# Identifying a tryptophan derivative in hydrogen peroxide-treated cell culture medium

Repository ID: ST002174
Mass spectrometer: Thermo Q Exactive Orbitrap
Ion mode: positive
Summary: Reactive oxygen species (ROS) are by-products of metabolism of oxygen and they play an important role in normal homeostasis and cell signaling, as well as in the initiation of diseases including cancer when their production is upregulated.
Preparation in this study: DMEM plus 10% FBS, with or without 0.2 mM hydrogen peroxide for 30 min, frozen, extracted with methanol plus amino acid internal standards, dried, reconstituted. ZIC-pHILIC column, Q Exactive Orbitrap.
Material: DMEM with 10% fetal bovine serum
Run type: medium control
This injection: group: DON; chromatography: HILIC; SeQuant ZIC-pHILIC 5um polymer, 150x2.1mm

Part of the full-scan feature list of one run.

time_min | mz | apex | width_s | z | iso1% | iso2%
11.05 | 302.0697 | 1.9e5 | 23 | - | - | -
11.05 | 386.1451 | 1.7e5 | 10 | - | - | -
11.05 | 294.0905 | 1.3e5 | 12 | - | - | -
11.05 | 412.1118 | 1.1e5 | 8 | - | - | -
11.05 | 435.0567 | 1.1e5 | 12 | - | - | -
11.05 | 290.0748 | 1.1e5 | 9 | - | - | -
11.05 | 212.0394 | 1.0e5 | 12 | - | - | -
11.05 | 390.1042 | 9.4e4 | 20 | - | - | -
11.05 | 399.0797 | 8.9e4 | 7 | - | - | -
11.05 | 294.2054 | 8.6e4 | 441 | - | - | -
11.05 | 200.0222 | 7.7e4 | 13 | - | - | -
11.05 | 189.1227 | 7.2e4 | 12 | - | - | -
11.05 | 250.0911 | 7.2e4 | 10 | - | - | -
11.05 | 261.0701 | 7.1e4 | 14 | - | - | -
11.05 | 139.0500 | 7.0e4 | 20 | - | - | -
11.05 | 120.0949 | 6.6e4 | 10 | - | - | -
11.05 | 190.1069 | 6.5e4 | 20 | - | - | -
11.05 | 116.1183 | 6.1e4 | 19 | - | - | -
11.05 | 276.0736 | 5.5e4 | 6 | - | - | -
11.05 | 228.2315 | 4.3e4 | 16 | - | - | -
11.05 | 125.0710 | 4.3e4 | 10 | - | - | -
11.05 | 385.1486 | 4.0e4 | 6 | - | - | -
11.08 | 156.0394 | 1.5e5 | 8 | - | - | -
11.08 | 131.0185 | 1.2e5 | 8 | - | - | -
11.08 | 335.0935 | 9.9e4 | 13 | - | - | -
11.08 | 190.0703 | 7.2e4 | 7 | - | - | -
11.08 | 180.0439 | 6.8e4 | 15 | - | - | -
11.08 | 233.0760 | 6.6e4 | 9 | - | - | -
11.08 | 141.9989 | 6.6e4 | 6 | - | - | -
11.08 | 292.0738 | 5.5e4 | 20 | - | - | -
11.08 | 301.1459 | 5.4e4 | 17 | - | - | -
11.08 | 380.1900 | 5.3e4 | 20 | - | - | -
11.08 | 330.1384 | 5.0e4 | 9 | - | - | -
11.11 | 131.0728 | 3.9e5 | 6 | - | - | -
11.11 | 366.0823 | 1.1e5 | 7 | - | - | -
11.11 | 140.0016 | 7.3e4 | 13 | - | - | -
11.11 | 325.1234 | 5.3e4 | 6 | - | - | -
11.11 | 221.1165 | 5.3e4 | 17 | - | - | -
11.11 | 219.0168 | 4.1e4 | 10 | - | - | -
11.13 | 350.1048 | 1.1e5 | 9 | - | - | -
11.13 | 103.0505 | 5.6e4 | 12 | - | - | -
11.13 | 304.2470 | 3.6e4 | 13 | - | - | -
11.15 | 85.0563 | 4.2e5 | 9 | - | - | -
11.15 | 170.0950 | 1.7e5 | 13 | - | - | -
11.15 | 297.1294 | 1.3e5 | 16 | - | - | -
11.15 | 151.0806 | 1.2e5 | 4 | - | - | -
11.15 | 250.0501 | 9.2e4 | 24 | - | - | -
11.15 | 147.0953 | 7.8e4 | 12 | - | - | -
11.15 | 154.1000 | 6.9e4 | 7 | - | - | -
11.18 | 153.0284 | 4.3e5 | 15 | - | - | -
11.18 | 135.0664 | 3.8e5 | 13 | - | - | -
11.18 | 169.0578 | 2.3e5 | 16 | - | - | -
11.18 | 480.1511 | 2.3e5 | 10 | - | - | -
11.18 | 110.0272 | 2.2e5 | 12 | - | - | -
11.18 | 317.1079 | 1.9e5 | 13 | - | - | -
11.18 | 80.0500 | 1.6e5 | 15 | - | - | -
11.18 | 148.2905 | 1.6e5 | 12 | - | - | -
11.18 | 464.1735 | 1.5e5 | 9 | - | - | -
11.18 | 158.1281 | 1.3e5 | 19 | - | - | -
11.18 | 101.0713 | 1.2e5 | 13 | - | - | -
11.18 | 172.0318 | 1.1e5 | 13 | - | - | -
11.18 | 188.1386 | 1.0e5 | 24 | - | - | -
11.18 | 147.5791 | 1.0e5 | 16 | - | - | -
11.18 | 502.1324 | 7.6e4 | 10 | - | - | -
11.18 | 339.0895 | 7.5e4 | 15 | - | - | -
11.18 | 102.0495 | 6.2e4 | 10 | - | - | -
11.18 | 215.2222 | 5.9e4 | 12 | - | - | -
11.20 | 192.0365 | 4.2e5 | 15 | - | - | -
11.20 | 339.1022 | 2.2e5 | 13 | - | - | -
11.20 | 226.0497 | 2.1e5 | 14 | - | - | -
11.20 | 192.0625 | 1.9e5 | 12 | - | - | -
11.20 | 333.0851 | 1.8e5 | 13 | - | - | -
11.20 | 227.0461 | 1.4e5 | 12 | - | - | -
11.20 | 303.1418 | 9.7e4 | 12 | - | - | -
11.20 | 904.7848 | 9.6e4 | 29 | - | - | -
11.20 | 126.0679 | 7.7e4 | 21 | - | - | -
11.20 | 188.0266 | 7.5e4 | 13 | - | - | -
11.20 | 486.1552 | 6.5e4 | 7 | - | - | -
11.20 | 86.0493 | 6.0e4 | 13 | - | - | -
11.20 | 82.0656 | 5.5e4 | 9 | - | - | -
11.22 | 461.6192 | 1.1e5 | 10 | - | - | -
11.22 | 294.1414 | 9.8e4 | 9 | - | - | -
11.22 | 186.9365 | 9.5e4 | 11 | - | - | -
11.22 | 100.5295 | 6.5e4 | 13 | - | - | -
11.22 | 108.0576 | 6.4e4 | 13 | - | - | -
11.22 | 78.2671 | 6.2e4 | 31 | - | - | -
11.22 | 115.4043 | 5.7e4 | 19 | - | - | -
11.25 | 211.0686 | 1.7e5 | 12 | - | - | -
11.25 | 148.5692 | 9.1e4 | 13 | - | - | -
11.25 | 115.4045 | 8.1e4 | 12 | - | - | -
11.25 | 312.1528 | 7.9e4 | 13 | - | - | -
11.25 | 125.0379 | 7.5e4 | 21 | - | - | -
11.25 | 133.8415 | 7.0e4 | 10 | - | - | -
11.25 | 139.1188 | 6.9e4 | 17 | - | - | -
11.25 | 226.1916 | 6.8e4 | 16 | - | - | -
11.25 | 95.0132 | 5.6e4 | 9 | - | - | -
11.27 | 359.1599 | 3.9e5 | 16 | 1 | 13 | -
11.27 | 131.1279 | 3.8e5 | 9 | - | - | -
11.27 | 84.9991 | 1.6e5 | 12 | - | - | -
11.27 | 129.9688 | 1.4e5 | 16 | - | - | -
11.27 | 112.0395 | 1.3e5 | 16 | - | - | -
11.27 | 214.0443 | 1.1e5 | 14 | - | - | -
11.27 | 317.0510 | 1.1e5 | 11 | - | - | -
11.27 | 85.0844 | 9.7e4 | 16 | - | - | -
11.27 | 130.1301 | 8.8e4 | 13 | - | - | -
11.27 | 442.1346 | 7.5e4 | 8 | - | - | -
11.27 | 130.6355 | 4.6e4 | 12 | - | - | -
11.29 | 85.0280 | 4.1e5 | 4 | - | - | -
11.29 | 244.1645 | 1.1e5 | 10 | - | - | -
11.29 | 246.1803 | 9.4e4 | 15 | - | - | -
11.29 | 628.3228 | 8.7e4 | 32 | - | - | -
11.32 | 147.5747 | 1.2e5 | 7 | - | - | -
11.32 | 175.0708 | 1.1e5 | 10 | - | - | -
11.35 | 148.0287 | 3.7e5 | 7 | - | - | -
11.35 | 353.1199 | 1.9e5 | 10 | - | - | -
11.35 | 331.0688 | 1.3e5 | 8 | - | - | -
11.37 | 448.2163 | 1.0e5 | 63 | - | - | -
11.37 | 174.1272 | 7.7e4 | 21 | - | - | -
11.40 | 153.0706 | 4.4e5 | 10 | - | - | -
11.40 | 171.0759 | 3.5e5 | 12 | - | - | -
11.40 | 412.1120 | 3.3e5 | 13 | - | - | -
11.40 | 183.9810 | 2.8e5 | 8 | - | - | -
11.40 | 153.0769 | 1.8e5 | 9 | - | - | -
11.40 | 331.1382 | 1.1e5 | 12 | - | - | -
11.43 | 184.2103 | 4.1e5 | 13 | - | - | -
11.43 | 149.0235 | 4.1e5 | 12 | - | - | -
11.43 | 107.0657 | 3.3e5 | 12 | - | - | -
11.43 | 353.1073 | 3.3e5 | 12 | - | - | -
11.43 | 354.1041 | 2.2e5 | 12 | - | - | -
11.43 | 140.0105 | 1.7e5 | 16 | - | - | -
11.43 | 184.0384 | 1.4e5 | 12 | - | - | -
11.43 | 131.0339 | 1.3e5 | 9 | - | - | -
11.43 | 154.0386 | 1.2e5 | 12 | - | - | -
11.43 | 184.0365 | 1.1e5 | 12 | - | - | -
11.43 | 353.4283 | 9.2e4 | 34 | - | - | -
11.43 | 177.0894 | 6.4e4 | 8 | - | - | -
11.43 | 359.1209 | 6.2e4 | 12 | - | - | -
11.43 | 84.0307 | 6.0e4 | 6 | - | - | -
11.45 | 149.0898 | 4.5e5 | 12 | - | - | -
11.45 | 184.1639 | 3.9e5 | 18 | - | - | -
11.45 | 184.1211 | 2.9e5 | 18 | - | - | -
11.45 | 183.7713 | 1.3e5 | 16 | - | - | -
11.45 | 184.7610 | 1.3e5 | 16 | - | - | -
11.45 | 133.0606 | 1.2e5 | 15 | - | - | -
11.45 | 339.1418 | 1.1e5 | 16 | - | - | -
11.45 | 461.6221 | 1.1e5 | 33 | - | - | -
11.45 | 331.1253 | 1.1e5 | 6 | - | - | -
11.45 | 904.7758 | 9.8e4 | 23 | - | - | -
11.45 | 183.9200 | 9.7e4 | 17 | - | - | -
11.45 | 124.0870 | 9.4e4 | 144 | - | - | -
11.45 | 133.8419 | 7.7e4 | 34 | - | - | -
11.45 | 375.5642 | 7.7e4 | 15 | - | - | -
11.45 | 88.3571 | 7.4e4 | 36 | - | - | -
11.45 | 100.5310 | 7.0e4 | 16 | - | - | -
11.45 | 736.2994 | 5.4e4 | 10 | - | - | -
11.47 | 166.0261 | 2.9e5 | 16 | - | - | -
11.47 | 183.7703 | 2.4e5 | 11 | 3 | 46 | -
11.47 | 184.3742 | 1.9e5 | 14 | - | - | -
11.47 | 390.1015 | 1.5e5 | 8 | - | - | -
11.47 | 183.3878 | 1.3e5 | 13 | - | - | -
11.47 | 102.0917 | 5.4e4 | 22 | - | - | -
11.50 | 104.1073 | 3.6e5 | 16 | - | - | -
11.50 | 207.0580 | 2.1e5 | 20 | - | - | -
11.50 | 183.3825 | 1.9e5 | 11 | - | - | -
11.50 | 184.7667 | 1.8e5 | 16 | - | - | -
11.50 | 386.1114 | 1.3e5 | 10 | - | - | -
11.50 | 348.1526 | 1.2e5 | 17 | - | - | -
11.50 | 505.0819 | 1.0e5 | 15 | - | - | -
11.50 | 279.2523 | 9.6e4 | 34 | - | - | -
11.50 | 429.0905 | 6.9e4 | 8 | - | - | -
11.50 | 578.2254 | 6.7e4 | 14 | - | - | -
11.50 | 183.5749 | 6.7e4 | 12 | - | - | -
11.50 | 353.4319 | 6.3e4 | 28 | - | - | -
11.50 | 69.8129 | 6.2e4 | 16 | - | - | -
11.50 | 78.2678 | 4.8e4 | 21 | - | - | -
11.50 | 133.8432 | 4.4e4 | 27 | - | - | -
11.52 | 550.2041 | 3.8e5 | 10 | - | - | -
11.52 | 297.5871 | 3.3e5 | 17 | - | - | -
11.52 | 222.0284 | 3.3e5 | 27 | - | - | -
11.52 | 86.0605 | 2.8e5 | 12 | - | - | -
11.52 | 378.1225 | 2.4e5 | 11 | - | - | -
11.52 | 294.5786 | 1.8e5 | 10 | - | - | -
11.52 | 286.5899 | 1.5e5 | 11 | - | - | -
11.52 | 345.1045 | 1.4e5 | 12 | - | - | -
11.52 | 318.1285 | 1.3e5 | 60 | - | - | -
11.52 | 366.0231 | 9.7e4 | 20 | - | - | -
11.52 | 100.5303 | 7.0e4 | 27 | - | - | -
11.52 | 281.0562 | 6.1e4 | 8 | - | - | -
11.54 | 183.8921 | 2.4e5 | 14 | - | - | -
11.54 | 487.0715 | 2.0e5 | 9 | - | - | -
11.54 | 105.0679 | 1.0e5 | 9 | - | - | -
11.54 | 417.1113 | 1.0e5 | 8 | - | - | -
11.54 | 184.2484 | 9.4e4 | 15 | - | - | -
11.54 | 184.1309 | 9.2e4 | 12 | - | - | -
11.54 | 473.1372 | 7.8e4 | 21 | - | - | -
11.54 | 425.1005 | 5.5e4 | 8 | - | - | -
11.56 | 340.0268 | 4.6e5 | 21 | - | - | -
11.56 | 449.0867 | 3.9e5 | 11 | - | - | -
11.56 | 87.0446 | 2.7e5 | 11 | - | - | -
11.56 | 261.9718 | 1.7e5 | 17 | - | - | -
11.56 | 307.5741 | 1.5e5 | 15 | - | - | -
11.56 | 265.0790 | 1.4e5 | 15 | - | - | -
11.56 | 184.0433 | 1.4e5 | 12 | - | - | -
11.56 | 441.1749 | 1.0e5 | 16 | - | - | -
11.56 | 185.1231 | 9.2e4 | 17 | - | - | -
11.56 | 203.0463 | 8.2e4 | 7 | - | - | -
11.58 | 203.1133 | 4.5e5 | 12 | - | - | -
11.58 | 336.5758 | 2.6e5 | 11 | - | - | -
11.58 | 560.0773 | 2.6e5 | 14 | - | - | -
11.58 | 308.5780 | 1.0e5 | 11 | - | - | -
11.58 | 100.0760 | 9.4e4 | 18 | - | - | -
11.58 | 417.1415 | 8.6e4 | 10 | - | - | -
11.58 | 274.1024 | 7.5e4 | 8 | - | - | -
11.58 | 341.0260 | 5.7e4 | 10 | - | - | -
11.58 | 125.0760 | 5.1e4 | 33 | - | - | -
11.58 | 139.1189 | 3.9e4 | 52 | - | - | -
11.60 | 274.0676 | 1.4e5 | 12 | - | - | -
11.60 | 202.9767 | 9.5e4 | 11 | - | - | -
11.60 | 187.1256 | 9.1e4 | 11 | - | - | -
11.60 | 300.0052 | 5.9e4 | 11 | - | - | -
11.63 | 98.9846 | 4.8e5 | 10 | - | - | -
11.63 | 157.0798 | 3.1e5 | 11 | - | - | -
11.63 | 88.0398 | 1.4e5 | 6 | - | - | -
11.63 | 180.0443 | 1.1e5 | 31 | - | - | -
11.63 | 339.0917 | 4.1e4 | 12 | - | - | -
11.65 | 79.0218 | 9.4e4 | 351 | - | - | -
11.65 | 344.1018 | 9.4e4 | 10 | - | - | -
11.65 | 310.1120 | 6.5e4 | 13 | - | - | -
11.65 | 124.0412 | 6.1e4 | 10 | - | - | -
11.65 | 116.0344 | 4.9e4 | 10 | - | - | -
11.65 | 266.1226 | 3.9e4 | 7 | - | - | -
11.68 | 92.0469 | 4.1e5 | 22 | - | - | -
11.68 | 227.1131 | 1.1e5 | 12 | - | - | -
11.68 | 111.0749 | 5.7e4 | 39 | - | - | -
11.70 | 423.0736 | 1.7e5 | 10 | - | - | -
11.70 | 117.0661 | 1.6e5 | 12 | - | - | -
11.70 | 212.1504 | 1.3e5 | 55 | - | - | -
11.70 | 121.0447 | 1.1e5 | 10 | - | - | -
11.70 | 77.0280 | 9.0e4 | 10 | - | - | -
11.70 | 216.1196 | 7.3e4 | 10 | - | - | -
11.70 | 161.0369 | 7.1e4 | 10 | - | - | -
11.70 | 366.0838 | 6.3e4 | 10 | - | - | -
11.70 | 190.1066 | 5.4e4 | 17 | - | - | -
11.70 | 94.0456 | 4.8e4 | 355 | - | - | -
11.70 | 160.0966 | 4.1e4 | 81 | - | - | -
11.70 | 103.9555 | 4.1e4 | 17 | - | - | -
11.72 | 118.0375 | 3.5e5 | 6 | - | - | -
11.72 | 421.1098 | 2.7e5 | 11 | - | - | -
11.72 | 76.0277 | 2.2e5 | 9 | - | - | -
11.72 | 180.0612 | 9.6e4 | 13 | - | - | -
11.72 | 335.0625 | 8.6e4 | 10 | - | - | -
11.72 | 138.0516 | 7.5e4 | 9 | - | - | -
11.72 | 320.0358 | 5.8e4 | 10 | - | - | -
11.72 | 172.1523 | 3.9e4 | 9 | - | - | -
11.75 | 198.0520 | 2.6e5 | 12 | - | - | -
11.75 | 431.1178 | 1.4e5 | 9 | - | - | -
11.75 | 195.0022 | 1.0e5 | 11 | - | - | -
11.75 | 427.1497 | 9.2e4 | 10 | - | - | -
11.75 | 443.0917 | 8.8e4 | 13 | - | - | -
11.75 | 294.0393 | 8.5e4 | 13 | - | - | -
11.75 | 408.2327 | 7.4e4 | 10 | - | - | -
11.75 | 217.0597 | 6.1e4 | 9 | - | - | -
11.75 | 113.1075 | 5.9e4 | 32 | - | - | -
11.75 | 302.1230 | 5.9e4 | 11 | - | - | -
11.75 | 595.7217 | 4.0e4 | 10 | - | - | -
11.75 | 118.1075 | 3.8e4 | 11 | - | - | -
11.77 | 175.1073 | 1.7e5 | 13 | - | - | -
11.77 | 173.0203 | 1.6e5 | 13 | - | - | -
11.77 | 453.0996 | 1.2e5 | 7 | - | - | -
11.77 | 254.0181 | 7.7e4 | 11 | - | - | -
11.77 | 219.0968 | 7.5e4 | 15 | - | - | -
11.77 | 139.0500 | 6.7e4 | 20 | - | - | -
11.77 | 125.0710 | 4.6e4 | 45 | - | - | -
11.77 | 347.0840 | 4.4e4 | 10 | - | - | -
11.77 | 449.1317 | 4.0e4 | 10 | - | - | -
11.80 | 329.1477 | 4.6e5 | 11 | 1 | 9 | -
11.80 | 101.0350 | 1.8e5 | 11 | - | - | -
11.80 | 156.0414 | 1.4e5 | 14 | - | - | -
11.80 | 164.0906 | 1.3e5 | 40 | - | - | -
11.80 | 100.0510 | 1.0e5 | 14 | - | - | -
11.80 | 260.0260 | 1.0e5 | 12 | - | - | -
11.80 | 276.1655 | 9.7e4 | 14 | - | - | -
11.80 | 600.2823 | 7.3e4 | 92 | - | - | -
11.80 | 72.0562 | 7.3e4 | 10 | - | - | -
11.80 | 330.1448 | 5.4e4 | 11 | - | - | -
11.80 | 262.1285 | 4.2e4 | 7 | - | - | -
11.80 | 285.1185 | 4.1e4 | 17 | - | - | -
11.80 | 376.1745 | 3.7e4 | 26 | - | - | -
11.82 | 309.1281 | 1.4e5 | 12 | - | - | -
11.82 | 165.0492 | 1.3e5 | 11 | - | - | -
11.82 | 212.0378 | 1.1e5 | 20 | - | - | -
11.82 | 89.0368 | 1.0e5 | 21 | - | - | -
11.82 | 117.9912 | 7.3e4 | 10 | - | - | -
11.82 | 167.0920 | 3.7e4 | 14 | - | - | -
11.84 | 331.1099 | 1.8e5 | 11 | - | - | -
11.84 | 150.0134 | 1.8e5 | 7 | - | - | -
11.84 | 128.0318 | 1.0e5 | 11 | - | - | -
11.84 | 214.0984 | 6.8e4 | 27 | - | - | -
11.87 | 118.0841 | 4.2e5 | 7 | - | - | -
11.87 | 250.0501 | 1.5e5 | 94 | - | - | -
11.87 | 165.1256 | 1.2e5 | 9 | - | - | -
11.87 | 119.0817 | 4.9e4 | 12 | - | - | -
11.87 | 249.1073 | 3.9e4 | 18 | - | - | -
11.89 | 132.0767 | 1.7e5 | 9 | - | - | -
11.89 | 280.0911 | 8.5e4 | 5 | - | - | -
11.89 | 277.1152 | 7.8e4 | 15 | - | - | -
11.89 | 226.0491 | 4.3e4 | 18 | - | - | -
11.89 | 178.0584 | 3.9e4 | 57 | - | - | -
11.91 | 106.0703 | 2.2e5 | 17 | - | - | -
11.91 | 150.0135 | 2.1e5 | 9 | - | - | -
11.91 | 248.1596 | 1.2e5 | 13 | - | - | -
11.91 | 86.0647 | 1.2e5 | 13 | - | - | -
11.91 | 278.1121 | 7.2e4 | 13 | - | - | -
11.91 | 89.0684 | 5.5e4 | 39 | - | - | -
11.91 | 84.0580 | 5.4e4 | 13 | - | - | -
11.91 | 246.1156 | 5.0e4 | 12 | - | - | -
11.91 | 713.1289 | 4.6e4 | 11 | 1 | 60 | -
11.93 | 198.0843 | 9.5e4 | 13 | - | - | -
11.93 | 204.0859 | 8.9e4 | 17 | - | - | -
11.93 | 630.0697 | 8.2e4 | 16 | 1 | 23 | -
11.93 | 504.1784 | 6.9e4 | 13 | - | - | -
11.93 | 154.0205 | 5.8e4 | 12 | - | - | -
11.93 | 213.0394 | 5.5e4 | 11 | - | - | -
11.93 | 275.0515 | 5.0e4 | 12 | - | - | -
11.93 | 84.0643 | 4.6e4 | 25 | - | - | -
11.93 | 326.0391 | 3.9e4 | 13 | - | - | -
11.93 | 105.9904 | 3.7e4 | 12 | - | - | -
11.95 | 608.0879 | 3.3e5 | 15 | 1 | 25 | -
11.95 | 315.0577 | 2.6e5 | 12 | - | - | -
11.95 | 205.0814 | 1.5e5 | 12 | - | - | -
11.95 | 156.1124 | 1.2e5 | 35 | - | - | -
11.95 | 325.0420 | 1.2e5 | 13 | - | - | -
11.95 | 165.1267 | 1.2e5 | 30 | - | - | -
11.95 | 206.0783 | 1.1e5 | 12 | - | - | -
11.95 | 167.0901 | 5.2e4 | 9 | - | - | -
11.95 | 395.1079 | 4.2e4 | 13 | - | - | -
11.97 | 245.1124 | 4.7e5 | 17 | - | - | -
11.97 | 184.1190 | 3.7e5 | 14 | - | - | -
11.97 | 159.0762 | 3.4e5 | 11 | - | - | -
11.97 | 185.1136 | 1.9e5 | 11 | - | - | -
11.97 | 246.1094 | 1.5e5 | 17 | - | - | -
11.97 | 234.0242 | 1.2e5 | 12 | - | - | -
11.97 | 165.0497 | 1.1e5 | 20 | - | - | -
11.97 | 290.0193 | 7.1e4 | 12 | - | - | -
11.97 | 247.1064 | 6.0e4 | 15 | - | - | -
11.97 | 337.0394 | 5.9e4 | 12 | - | - | -
11.97 | 216.0136 | 5.7e4 | 12 | - | - | -
11.97 | 113.0712 | 5.4e4 | 15 | - | - | -
11.97 | 652.0517 | 3.8e4 | 13 | - | - | -
12.00 | 148.0604 | 2.2e5 | 21 | - | - | -
12.00 | 625.1139 | 1.3e5 | 13 | 1 | 21 | -
12.00 | 101.1078 | 1.2e5 | 20 | - | - | -
12.00 | 298.0515 | 7.3e4 | 15 | - | - | -
12.00 | 358.1209 | 5.9e4 | 12 | - | - | -
12.00 | 97.0765 | 3.9e4 | 97 | - | - | -
12.02 | 400.1402 | 1.2e5 | 21 | - | - | -
12.02 | 615.1532 | 6.2e4 | 11 | 1 | 25 | -
12.02 | 190.0703 | 5.3e4 | 16 | - | - | -
12.02 | 112.0508 | 4.1e4 | 15 | - | - | -
12.02 | 237.9956 | 3.6e4 | 11 | - | - | -
12.04 | 366.1078 | 1.0e5 | 18 | - | - | -
12.04 | 276.1181 | 7.9e4 | 27 | - | - | -
12.04 | 324.0581 | 5.1e4 | 14 | - | - | -
12.04 | 576.1922 | 3.9e4 | 15 | - | - | -
12.04 | 230.1854 | 3.7e4 | 14 | - | - | -
12.07 | 246.1553 | 4.0e5 | 14 | 1 | 8 | -
12.07 | 260.0521 | 7.7e4 | 14 | - | - | -
12.07 | 381.0784 | 6.5e4 | 18 | - | - | -
12.11 | 360.1489 | 3.0e5 | 18 | 1 | 14 | -
12.14 | 183.9368 | 3.8e4 | 14 | - | - | -
12.16 | 191.0657 | 3.8e4 | 19 | - | - | -
12.21 | 218.1493 | 3.8e5 | 14 | 1 | 8 | -
12.21 | 156.5924 | 3.7e4 | 25 | - | - | -
12.23 | 231.0969 | 4.2e5 | 18 | 1 | 7 | -
12.23 | 146.0269 | 3.1e5 | 17 | 1 | 3 | -
12.23 | 132.0768 | 2.2e5 | 7 | - | - | -
12.23 | 150.0340 | 9.2e4 | 15 | - | - | -
12.23 | 156.0405 | 7.9e4 | 8 | - | - | -
12.23 | 165.0486 | 7.5e4 | 8 | - | - | -
12.23 | 156.1111 | 7.4e4 | 7 | - | - | -
12.23 | 165.1253 | 7.0e4 | 7 | - | - | -
12.23 | 212.0377 | 5.7e4 | 8 | - | - | -
12.23 | 232.0938 | 5.3e4 | 18 | - | - | -
12.23 | 212.1493 | 5.2e4 | 10 | - | - | -
12.23 | 276.1657 | 4.3e4 | 18 | - | - | -
12.23 | 122.0813 | 3.9e4 | 51 | - | - | -
12.23 | 284.1707 | 3.8e4 | 19 | - | - | -
12.28 | 214.0137 | 6.7e4 | 14 | - | - | -
12.32 | 184.1189 | 8.7e4 | 8 | - | - | -
12.32 | 165.1266 | 6.8e4 | 8 | - | - | -
12.32 | 165.0498 | 6.8e4 | 8 | - | - | -
12.34 | 248.1596 | 4.3e4 | 15 | - | - | -
12.37 | 275.1704 | 6.3e4 | 14 | - | - | -
12.39 | 184.0270 | 8.2e4 | 7 | - | - | -
12.39 | 184.1172 | 6.2e4 | 8 | - | - | -
12.41 | 156.1110 | 6.3e4 | 8 | - | - | -
12.41 | 165.1252 | 5.8e4 | 8 | - | - | -
12.41 | 282.1173 | 4.3e4 | 11 | - | - | -
12.44 | 124.0412 | 6.7e4 | 43 | - | - | -
12.46 | 190.9921 | 6.2e4 | 11 | - | - | -
